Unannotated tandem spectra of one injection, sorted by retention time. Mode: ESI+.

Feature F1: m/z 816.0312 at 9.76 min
816.033 ... 100, 814.511 ... 2, 786.515 ... 1, 798.180 ... 1, 505.318 ... 1, 798.426 ... 1, 447.277 ... 1, 797.927 ... 1, 563.353 ... 1, 814.154 ... 1, 795.514 ... 1, 813.164 ... 1, 389.239 ... 1, 679.429 ... 1

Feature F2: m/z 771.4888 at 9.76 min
771.490 ... 100, 226.945 ... 12, 757.806 ... 11, 757.601 ... 10, 753.903 ... 8, 725.802 ... 7, 757.400 ... 7, 754.154 ... 6, 769.153 ... 6, 769.407 ... 6, 758.008 ... 6, 758.204 ... 6, 725.468 ... 6, 748.998 ... 5

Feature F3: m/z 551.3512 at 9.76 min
551.352 ... 100, 516.262 ... 7, 528.275 ... 6, 338.095 ... 4, 337.091 ... 4, 322.859 ... 3, 240.913 ... 3, 144.074 ... 3, 517.275 ... 3, 232.121 ... 3

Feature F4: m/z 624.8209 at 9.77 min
622.005 ... 100, 623.005 ... 15, 539.985 ... 10, 622.075 ... 9, 621.826 ... 8, 622.329 ... 7, 613.158 ... 6, 613.320 ... 6, 622.582 ... 5, 226.945 ... 4, 607.922 ... 4, 477.968 ... 4, 613.661 ... 4, 608.122 ... 4

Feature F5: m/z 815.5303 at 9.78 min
815.530 ... 100, 563.354 ... 1, 447.276 ... 1, 679.435 ... 1, 505.315 ... 1, 621.396 ... 1, 337.094 ... 1, 389.240 ... 1, 175.127 ... 1, 117.087 ... 1, 737.468 ... 1

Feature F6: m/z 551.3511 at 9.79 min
551.350 ... 100, 516.265 ... 4, 528.271 ... 3, 177.108 ... 3, 528.606 ... 3, 338.096 ... 3, 240.908 ... 3, 527.942 ... 2, 534.275 ... 2, 322.858 ... 2

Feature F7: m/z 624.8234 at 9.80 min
622.006 ... 100, 623.006 ... 18, 539.986 ... 10, 622.072 ... 10, 613.319 ... 9, 621.824 ... 9, 607.915 ... 6, 613.490 ... 6, 613.156 ... 6, 608.113 ... 5, 622.329 ... 4, 226.944 ... 4, 612.991 ... 4, 166.085 ... 4

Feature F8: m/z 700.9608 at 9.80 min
699.372 ... 100, 699.119 ... 98, 687.364 ... 78, 698.870 ... 69, 687.168 ... 50, 687.564 ... 47, 226.945 ... 42, 686.957 ... 41, 686.696 ... 25, 678.354 ... 23, 698.099 ... 23, 687.763 ... 23, 686.526 ... 22, 698.437 ... 22

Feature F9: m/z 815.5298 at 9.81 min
815.530 ... 100, 389.237 ... 1, 505.314 ... 1, 563.354 ... 1, 621.396 ... 1, 447.279 ... 1, 679.434 ... 1, 117.087 ... 1

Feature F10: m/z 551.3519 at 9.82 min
551.351 ... 100, 528.613 ... 3, 527.939 ... 2, 516.269 ... 2, 158.958 ... 2, 534.017 ... 1, 528.258 ... 1, 549.352 ... 1, 380.233 ... 1, 240.908 ... 1, 312.280 ... 1

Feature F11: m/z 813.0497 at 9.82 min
809.433 ... 100, 809.182 ... 86, 809.684 ... 82, 810.435 ... 67, 810.637 ... 53, 810.836 ... 45, 809.933 ... 39, 563.356 ... 34, 810.228 ... 29, 811.036 ... 27, 505.316 ... 26, 447.276 ... 26, 621.393 ... 24, 679.431 ... 23

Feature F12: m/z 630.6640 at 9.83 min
627.834 ... 100, 627.996 ... 72, 630.662 ... 60, 628.166 ... 50, 627.664 ... 44, 620.495 ... 38, 616.922 ... 37, 628.334 ... 36, 616.721 ... 35, 620.659 ... 32, 226.944 ... 31, 617.120 ... 25, 628.501 ... 23, 166.085 ... 21

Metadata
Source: Homo sapiens
MS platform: impact
Run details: material: feces; extract: methanol-water (1:1); clinical group: type 1 diabetes; method: C18 reverse phase, positive ESI, Bruker Maxis Impact
Project: SEED Grants - - Fecal
